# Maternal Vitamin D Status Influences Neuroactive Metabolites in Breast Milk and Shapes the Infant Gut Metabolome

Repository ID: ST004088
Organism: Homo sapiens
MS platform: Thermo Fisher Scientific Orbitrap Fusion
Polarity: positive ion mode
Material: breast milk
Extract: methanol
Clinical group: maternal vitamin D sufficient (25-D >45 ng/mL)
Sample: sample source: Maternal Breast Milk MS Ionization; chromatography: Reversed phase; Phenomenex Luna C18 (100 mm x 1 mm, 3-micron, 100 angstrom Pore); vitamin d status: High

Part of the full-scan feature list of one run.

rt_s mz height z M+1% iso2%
1693 434.300 1.9e4 - - -
1693 371.264 1.3e4 - - -
1693 523.600 1.3e4 - - -
1697 371.293 1.2e4 - - -
1697 111.020 1.0e5 - - -
1697 282.279 7.9e4 1 20 -
1697 149.931 7.1e4 - - -
1697 162.076 5.6e4 1 7 -
1697 434.300 1.8e4 - - -
1698 146.980 1.0e5 - - -
1698 130.159 2.3e4 - - -
1699 371.329 6.1e4 - - -
1700 637.304 1.2e4 1 36 -
1701 146.980 9.5e4 - - -
1703 147.065 4.6e4 - - -
1704 371.328 7.0e4 - - -
1704 158.154 2.1e4 1 14 -
1705 129.055 5.3e4 - - -
1706 331.284 1.2e4 - - -
1707 410.313 9.9e4 - - -
1707 339.289 5.3e4 1 22 -
1708 111.020 7.6e4 - - -
1709 149.931 7.6e4 - - -
1709 337.167 2.9e4 - - -
1710 371.329 4.7e4 - - -
1710 434.301 2.2e4 - - -
1710 281.247 1.3e4 - - -
1710 411.317 1.5e4 - - -
1711 371.333 1.9e4 - - -
1711 190.957 1.0e5 - - -
1711 146.980 9.6e4 - - -
1711 147.931 8.4e4 - - -
1711 434.301 2.0e4 - - -
1712 470.420 1.2e4 1 31 -
1713 188.958 1.0e5 1 7 -
1713 165.942 1.4e4 - - -
1717 147.931 7.4e4 - - -
1718 487.376 1.8e4 - - -
1718 425.287 1.5e4 1 31 -
1719 146.980 1.0e5 - - -
